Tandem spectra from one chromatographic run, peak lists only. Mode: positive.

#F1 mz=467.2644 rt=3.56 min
467.262 = 100, 465.238 = 41, 251.124 = 22, 309.173 = 15, 438.261 = 14, 261.104 = 13, 451.298 = 12, 433.221 = 11, 352.187 = 10, 407.232 = 10, 184.076 = 10, 237.110 = 9, 267.130 = 9, 234.160 = 9

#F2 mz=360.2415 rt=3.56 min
163.073 = 100, 143.105 = 79, 326.241 = 69, 323.192 = 62, 251.199 = 59, 181.055 = 54, 167.074 = 49, 175.073 = 49, 118.058 = 43, 149.133 = 42, 211.147 = 41, 213.111 = 38, 231.167 = 38, 329.094 = 37

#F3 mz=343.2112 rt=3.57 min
181.050 = 100, 163.075 = 33, 305.176 = 20, 155.106 = 17, 326.229 = 15, 140.041 = 14, 325.197 = 12, 309.204 = 11, 228.138 = 10, 182.059 = 10, 300.218 = 10, 327.119 = 9, 233.197 = 9, 292.165 = 8

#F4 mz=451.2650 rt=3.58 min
451.262 = 100, 449.249 = 31, 433.242 = 8, 435.258 = 7, 177.045 = 6, 225.113 = 6, 393.221 = 6, 407.241 = 6, 291.155 = 6, 298.093 = 5, 99.041 = 5, 122.029 = 5, 241.102 = 5, 280.023 = 5

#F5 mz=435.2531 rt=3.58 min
307.163 = 100, 433.244 = 96, 107.050 = 91, 109.065 = 81, 417.266 = 77, 181.049 = 73, 417.231 = 50, 361.172 = 44, 309.166 = 38, 186.056 = 38, 398.245 = 38, 229.166 = 36, 147.082 = 34, 326.162 = 34

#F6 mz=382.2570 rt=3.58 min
346.244 = 100, 290.210 = 92, 380.235 = 61, 311.139 = 53, 113.067 = 51, 229.119 = 50, 366.279 = 49, 344.224 = 48, 380.212 = 48, 179.140 = 46, 133.101 = 46, 123.087 = 45, 172.085 = 43, 252.126 = 38

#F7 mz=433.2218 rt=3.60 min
307.170 = 100, 361.181 = 69, 433.221 = 55, 187.111 = 49, 308.167 = 39, 223.102 = 38, 171.087 = 33, 335.176 = 33, 379.193 = 32, 311.162 = 30, 155.127 = 28, 375.200 = 28, 107.050 = 27, 310.109 = 26

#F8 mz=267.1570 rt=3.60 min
267.155 = 100, 183.096 = 11, 174.061 = 11, 142.093 = 9, 161.136 = 9, 204.074 = 9, 263.085 = 9, 159.115 = 9, 250.153 = 8, 199.111 = 8, 209.112 = 7, 265.200 = 7, 265.134 = 7, 109.061 = 6

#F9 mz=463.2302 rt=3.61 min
461.225 = 100, 147.085 = 62, 359.124 = 52, 349.182 = 47, 319.152 = 47, 209.114 = 39, 389.237 = 39, 113.066 = 37, 173.092 = 36, 212.083 = 36, 249.144 = 36, 119.071 = 35, 282.172 = 34, 409.224 = 34

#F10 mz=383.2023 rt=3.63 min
381.189 = 100, 381.232 = 100, 167.064 = 83, 364.268 = 63, 119.089 = 52, 338.200 = 51, 246.040 = 48, 363.225 = 45, 365.237 = 43, 123.040 = 42, 117.092 = 41, 265.138 = 41, 129.058 = 40, 181.128 = 40

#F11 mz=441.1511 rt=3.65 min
441.152 = 100, 165.091 = 14, 439.225 = 13, 389.235 = 11, 439.245 = 11, 177.111 = 9, 175.089 = 8, 233.078 = 8, 424.247 = 8, 183.102 = 8, 359.156 = 8, 233.098 = 8, 273.110 = 8, 237.052 = 8

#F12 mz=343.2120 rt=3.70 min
163.076 = 100, 181.045 = 69, 182.054 = 46, 327.139 = 42, 165.074 = 36, 227.123 = 35, 199.076 = 35, 307.207 = 34, 325.207 = 31, 341.205 = 31, 343.217 = 30, 221.120 = 28, 309.196 = 27, 192.116 = 25

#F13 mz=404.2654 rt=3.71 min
404.263 = 100, 118.053 = 39, 233.120 = 33, 111.083 = 32, 350.197 = 30, 345.202 = 29, 402.282 = 29, 96.090 = 28, 251.140 = 25, 324.223 = 25, 176.106 = 25, 352.078 = 24, 207.069 = 24, 217.161 = 23

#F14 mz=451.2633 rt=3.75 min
451.266 = 100, 449.245 = 27, 431.223 = 14, 413.216 = 9, 299.089 = 9, 161.058 = 8, 245.140 = 7, 203.069 = 6, 414.226 = 6, 435.241 = 6, 163.106 = 5, 175.042 = 5, 171.119 = 5, 246.140 = 5

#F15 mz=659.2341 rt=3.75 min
181.050 = 100, 415.139 = 52, 173.063 = 46, 233.083 = 42, 235.106 = 37, 433.150 = 37, 326.116 = 36, 641.224 = 36, 219.096 = 34, 370.149 = 33, 416.132 = 32, 349.192 = 28, 133.070 = 28, 105.069 = 27

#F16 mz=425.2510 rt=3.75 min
425.247 = 100, 123.044 = 74, 275.128 = 55, 423.191 = 48, 131.090 = 37, 423.234 = 37, 165.055 = 36, 423.270 = 34, 99.043 = 28, 342.089 = 28, 372.238 = 28, 283.051 = 27, 254.180 = 26, 111.086 = 26

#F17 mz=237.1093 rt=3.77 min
237.112 = 100, 125.089 = 12, 219.106 = 11, 220.137 = 11, 175.068 = 10, 219.015 = 9, 195.105 = 7, 219.068 = 5, 219.929 = 3, 191.093 = 2

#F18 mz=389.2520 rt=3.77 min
389.250 = 100, 387.234 = 22, 354.265 = 20, 251.128 = 14, 189.050 = 11, 357.139 = 10, 151.114 = 10, 263.130 = 10, 317.176 = 10, 187.154 = 9, 330.167 = 9, 159.095 = 9, 295.057 = 8, 371.244 = 8

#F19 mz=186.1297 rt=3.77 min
163.114 = 100, 186.131 = 54, 181.122 = 35, 139.117 = 30, 145.099 = 19, 170.109 = 18, 164.112 = 17, 159.078 = 15, 143.103 = 11, 152.975 = 4

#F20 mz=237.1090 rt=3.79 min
237.112 = 100, 220.129 = 10, 208.131 = 9, 208.064 = 9, 204.077 = 8, 219.140 = 8, 99.042 = 6, 213.039 = 5

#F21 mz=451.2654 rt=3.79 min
451.265 = 100, 449.254 = 52, 393.219 = 9, 251.127 = 8, 299.091 = 8, 179.089 = 7, 99.042 = 6, 336.184 = 6, 279.076 = 6, 385.259 = 5, 134.043 = 5, 195.097 = 5, 243.028 = 5, 395.238 = 5

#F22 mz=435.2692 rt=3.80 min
435.273 = 100, 433.233 = 31, 123.078 = 20, 399.202 = 19, 433.176 = 17, 99.044 = 13, 81.077 = 12, 375.208 = 12, 192.077 = 12, 418.278 = 11, 302.094 = 10, 248.046 = 10, 109.067 = 10, 208.081 = 9

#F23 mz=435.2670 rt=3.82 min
435.271 = 100, 433.245 = 50, 233.077 = 45, 377.236 = 30, 181.045 = 29, 93.069 = 29, 111.082 = 26, 417.266 = 24, 141.101 = 24, 135.083 = 23, 191.106 = 23, 243.126 = 22, 281.136 = 21, 319.161 = 20

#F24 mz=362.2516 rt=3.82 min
167.074 = 100, 326.236 = 100, 308.218 = 75, 311.234 = 72, 163.069 = 61, 221.081 = 59, 178.131 = 57, 165.124 = 56, 184.074 = 55, 228.052 = 52, 137.090 = 50, 325.210 = 48, 165.057 = 47, 313.147 = 45

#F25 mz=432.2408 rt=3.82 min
209.156 = 100, 141.089 = 94, 184.078 = 89, 291.200 = 88, 185.061 = 86, 267.108 = 85, 305.171 = 84, 197.095 = 83, 205.123 = 83, 413.208 = 81, 428.143 = 81, 430.221 = 80, 415.218 = 79, 288.154 = 78

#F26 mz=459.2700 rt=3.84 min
416.279 = 100, 416.255 = 73, 154.124 = 62, 173.103 = 54, 457.237 = 50, 245.138 = 48, 426.243 = 38, 246.176 = 37, 425.231 = 36, 425.255 = 28, 283.129 = 27, 442.277 = 27, 368.128 = 26, 307.151 = 26

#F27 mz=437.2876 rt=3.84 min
437.287 = 100, 435.266 = 24, 379.222 = 10, 435.201 = 8, 361.204 = 8, 223.126 = 6, 135.113 = 6, 164.122 = 6, 393.271 = 6, 265.085 = 5, 209.113 = 5, 399.220 = 5, 197.072 = 5, 195.097 = 5

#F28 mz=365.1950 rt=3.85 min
365.190 = 100, 167.068 = 32, 363.169 = 27, 349.194 = 26, 363.204 = 21, 110.065 = 16, 291.178 = 15, 307.178 = 14, 305.171 = 13, 224.093 = 12, 331.193 = 12, 207.107 = 12, 235.083 = 11, 295.065 = 11

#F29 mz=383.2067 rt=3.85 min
381.180 = 100, 153.058 = 54, 183.102 = 51, 237.081 = 44, 355.114 = 43, 353.093 = 42, 223.131 = 39, 245.069 = 38, 367.214 = 37, 263.067 = 36, 323.097 = 36, 323.221 = 34, 123.084 = 34, 141.094 = 34

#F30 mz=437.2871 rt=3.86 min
437.286 = 100, 435.262 = 12, 233.079 = 3, 251.085 = 3, 189.092 = 3, 306.183 = 3, 377.230 = 2, 93.075 = 2, 133.085 = 2, 419.264 = 2, 279.148 = 2, 377.185 = 2, 207.105 = 2, 372.174 = 2

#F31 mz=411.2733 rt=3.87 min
409.205 = 100, 409.256 = 74, 391.191 = 69, 393.204 = 67, 109.027 = 62, 111.077 = 60, 251.160 = 59, 350.243 = 59, 211.065 = 58, 119.049 = 57, 175.104 = 57, 95.049 = 56, 109.061 = 55, 377.224 = 55

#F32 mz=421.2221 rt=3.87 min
127.039 = 100, 123.043 = 69, 419.239 = 68, 385.222 = 51, 161.065 = 46, 109.100 = 43, 403.259 = 42, 271.223 = 39, 208.108 = 39, 403.233 = 37, 128.079 = 36, 215.123 = 32, 361.230 = 32, 371.116 = 30

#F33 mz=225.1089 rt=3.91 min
225.106 = 100, 109.099 = 16, 119.087 = 14, 207.097 = 14, 95.078 = 12, 99.042 = 10, 160.976 = 10, 97.066 = 10, 207.132 = 9, 165.048 = 8, 185.045 = 8, 209.154 = 8, 155.102 = 8, 127.117 = 8

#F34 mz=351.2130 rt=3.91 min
351.212 = 100, 349.198 = 27, 175.106 = 8, 251.123 = 7, 224.130 = 7, 293.205 = 6, 315.200 = 5, 287.189 = 5, 287.123 = 5, 334.222 = 5, 177.096 = 5, 209.112 = 5, 318.161 = 5, 313.125 = 4

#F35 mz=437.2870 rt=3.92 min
437.286 = 100, 435.270 = 34, 435.233 = 20, 419.279 = 8, 280.166 = 7, 435.198 = 7, 418.245 = 6, 420.280 = 6, 237.104 = 5, 418.279 = 5, 271.143 = 5, 375.240 = 5, 247.168 = 4, 399.206 = 4

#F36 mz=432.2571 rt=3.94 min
414.253 = 100, 244.155 = 71, 245.137 = 67, 170.118 = 57, 379.278 = 43, 235.096 = 37, 311.208 = 34, 397.218 = 34, 99.044 = 31, 293.214 = 29, 371.213 = 28, 125.102 = 26, 233.072 = 25, 132.104 = 23

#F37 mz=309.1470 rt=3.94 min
309.151 = 100, 275.201 = 22, 109.064 = 20, 163.072 = 19, 91.054 = 14, 151.115 = 13, 162.068 = 13, 161.059 = 12, 273.185 = 12, 127.079 = 12, 147.045 = 11, 266.208 = 11, 158.062 = 11, 99.045 = 11

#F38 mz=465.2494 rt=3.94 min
133.084 = 100, 463.267 = 88, 251.160 = 70, 463.230 = 65, 431.237 = 51, 265.133 = 49, 328.134 = 47, 261.103 = 43, 317.140 = 43, 222.090 = 42, 289.173 = 42, 89.058 = 40, 101.059 = 39, 125.100 = 37

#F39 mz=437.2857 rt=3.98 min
437.281 = 100, 435.261 = 13, 435.238 = 11, 159.118 = 4, 277.179 = 4, 419.230 = 4, 267.174 = 4, 419.261 = 3, 163.070 = 3, 118.089 = 3, 251.114 = 3, 417.255 = 3, 422.266 = 3, 276.126 = 3

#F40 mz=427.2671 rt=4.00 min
427.268 = 100, 425.298 = 15, 99.048 = 11, 161.094 = 11, 213.148 = 11, 189.151 = 10, 85.062 = 10, 143.109 = 10, 425.085 = 10, 207.110 = 9, 125.099 = 9, 125.065 = 9, 307.149 = 9, 249.122 = 9

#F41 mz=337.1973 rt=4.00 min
337.199 = 100, 335.191 = 16, 335.224 = 9, 319.176 = 6, 145.098 = 6, 176.069 = 6, 167.075 = 5, 186.112 = 5, 247.134 = 5, 95.087 = 5, 321.171 = 5, 151.074 = 5, 238.066 = 5, 139.071 = 5

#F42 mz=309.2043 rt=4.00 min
307.188 = 100, 291.198 = 72, 227.124 = 57, 97.103 = 55, 292.195 = 50, 217.143 = 48, 281.134 = 44, 307.152 = 42, 142.096 = 41, 179.107 = 38, 187.132 = 38, 290.205 = 34, 234.195 = 33, 185.128 = 33

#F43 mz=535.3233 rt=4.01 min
535.327 = 100, 533.293 = 33, 533.269 = 32, 519.292 = 16, 230.033 = 16, 253.143 = 16, 159.078 = 15, 285.172 = 13, 153.052 = 13, 265.147 = 13, 93.069 = 12, 336.141 = 12, 233.106 = 12, 235.092 = 12

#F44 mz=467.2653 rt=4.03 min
467.267 = 100, 251.125 = 43, 465.253 = 24, 449.266 = 24, 465.280 = 21, 450.267 = 15, 293.134 = 13, 125.096 = 10, 351.178 = 10, 431.260 = 8, 252.131 = 7, 279.079 = 7, 121.039 = 7, 447.247 = 7

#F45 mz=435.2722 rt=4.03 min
435.273 = 100, 433.260 = 21, 261.112 = 17, 417.259 = 13, 167.073 = 7, 267.166 = 6, 223.094 = 5, 199.152 = 5, 89.045 = 5, 259.148 = 5, 334.175 = 5, 208.090 = 5, 163.031 = 5, 278.138 = 5

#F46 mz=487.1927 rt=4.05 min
325.145 = 100, 485.232 = 51, 261.108 = 45, 326.150 = 26, 358.144 = 19, 245.076 = 18, 485.277 = 17, 169.084 = 15, 143.106 = 15, 435.269 = 13, 485.314 = 12, 133.066 = 12, 373.247 = 12, 207.133 = 11

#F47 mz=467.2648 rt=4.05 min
467.263 = 100, 251.123 = 38, 465.260 = 37, 449.259 = 18, 265.138 = 12, 207.103 = 11, 107.084 = 11, 207.133 = 11, 279.127 = 11, 309.166 = 10, 241.085 = 10, 289.150 = 10, 195.097 = 9, 291.158 = 9

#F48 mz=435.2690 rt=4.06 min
435.269 = 100, 231.122 = 16, 401.215 = 15, 433.252 = 8, 245.134 = 8, 167.066 = 5, 419.227 = 5, 213.109 = 5, 226.088 = 5, 227.126 = 4, 402.191 = 4, 261.115 = 4, 417.266 = 4, 88.051 = 3

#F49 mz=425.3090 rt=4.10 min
117.093 = 100, 175.135 = 91, 425.304 = 63, 223.132 = 32, 423.205 = 30, 194.155 = 21, 407.251 = 20, 423.249 = 19, 175.061 = 18, 192.098 = 18, 387.261 = 18, 269.100 = 17, 233.179 = 17, 267.150 = 16

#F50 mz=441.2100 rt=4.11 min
441.205 = 100, 425.307 = 60, 175.126 = 32, 117.091 = 30, 215.095 = 19, 439.224 = 19, 167.110 = 18, 182.094 = 17, 129.065 = 15, 405.249 = 14, 425.269 = 14, 315.186 = 14, 227.090 = 14, 104.107 = 13

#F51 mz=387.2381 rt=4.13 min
387.240 = 100, 191.071 = 10, 162.069 = 9, 143.107 = 8, 97.104 = 8, 189.110 = 8, 173.134 = 8, 385.256 = 8, 99.087 = 7, 351.212 = 7, 370.147 = 6, 125.095 = 6, 95.084 = 5, 266.242 = 5

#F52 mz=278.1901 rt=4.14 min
233.141 = 100, 91.059 = 61, 259.217 = 40, 161.125 = 37, 117.067 = 35, 204.087 = 33, 175.155 = 32, 178.073 = 30, 191.089 = 29, 151.092 = 29, 123.114 = 28, 149.079 = 28, 99.040 = 26, 136.125 = 26

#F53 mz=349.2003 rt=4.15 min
213.145 = 100, 295.221 = 79, 277.216 = 78, 173.114 = 69, 195.136 = 53, 179.149 = 43, 83.084 = 36, 189.111 = 28, 347.184 = 28, 296.226 = 27, 149.142 = 25, 101.094 = 22, 172.083 = 22, 196.133 = 21

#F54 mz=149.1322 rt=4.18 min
149.130 = 100, 107.084 = 14, 105.029 = 7

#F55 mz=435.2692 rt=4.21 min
435.271 = 100, 433.251 = 8, 417.258 = 6, 291.194 = 4, 433.215 = 4, 245.143 = 4, 209.076 = 4, 151.113 = 3, 337.234 = 3, 127.075 = 3, 239.157 = 3, 289.147 = 2, 419.279 = 2, 417.221 = 2

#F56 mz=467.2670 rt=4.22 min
467.272 = 100, 465.260 = 44, 121.042 = 30, 465.219 = 29, 450.265 = 21, 250.148 = 19, 465.328 = 19, 267.158 = 18, 267.129 = 18, 449.263 = 17, 189.127 = 16, 249.160 = 15, 261.089 = 15, 305.182 = 15

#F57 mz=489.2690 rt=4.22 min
487.227 = 100, 469.284 = 71, 197.104 = 67, 473.279 = 60, 472.250 = 59, 265.182 = 55, 380.222 = 52, 167.072 = 51, 141.112 = 48, 235.107 = 48, 254.091 = 46, 453.378 = 46, 143.101 = 45, 301.197 = 44

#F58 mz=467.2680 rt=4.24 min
467.268 = 100, 465.249 = 60, 449.267 = 28, 431.259 = 22, 465.194 = 16, 99.046 = 15, 197.118 = 13, 365.188 = 11, 178.133 = 11, 153.065 = 10, 199.155 = 10, 265.116 = 10, 159.057 = 10, 173.080 = 10

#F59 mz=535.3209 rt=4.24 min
535.322 = 100, 533.302 = 70, 419.242 = 17, 477.278 = 11, 259.178 = 10, 420.243 = 10, 387.232 = 10, 261.147 = 9, 304.191 = 8, 435.229 = 8, 475.258 = 8, 189.121 = 8, 383.219 = 8, 441.272 = 8

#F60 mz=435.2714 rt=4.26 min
435.269 = 100, 245.141 = 64, 227.129 = 52, 246.143 = 34, 415.235 = 29, 181.054 = 26, 165.056 = 24, 189.111 = 22, 433.255 = 22, 397.232 = 20, 416.233 = 18, 226.085 = 18, 417.251 = 16, 225.075 = 14

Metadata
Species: Homo sapiens
MS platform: maXis
Preparation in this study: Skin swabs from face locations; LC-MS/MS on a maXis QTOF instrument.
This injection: treatment: Colgate facial cleanser; time: day 1, 8 hours after first use; material: facial skin swab
Project: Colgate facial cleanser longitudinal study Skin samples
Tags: Facial cleanser, skin, temporal
MassIVE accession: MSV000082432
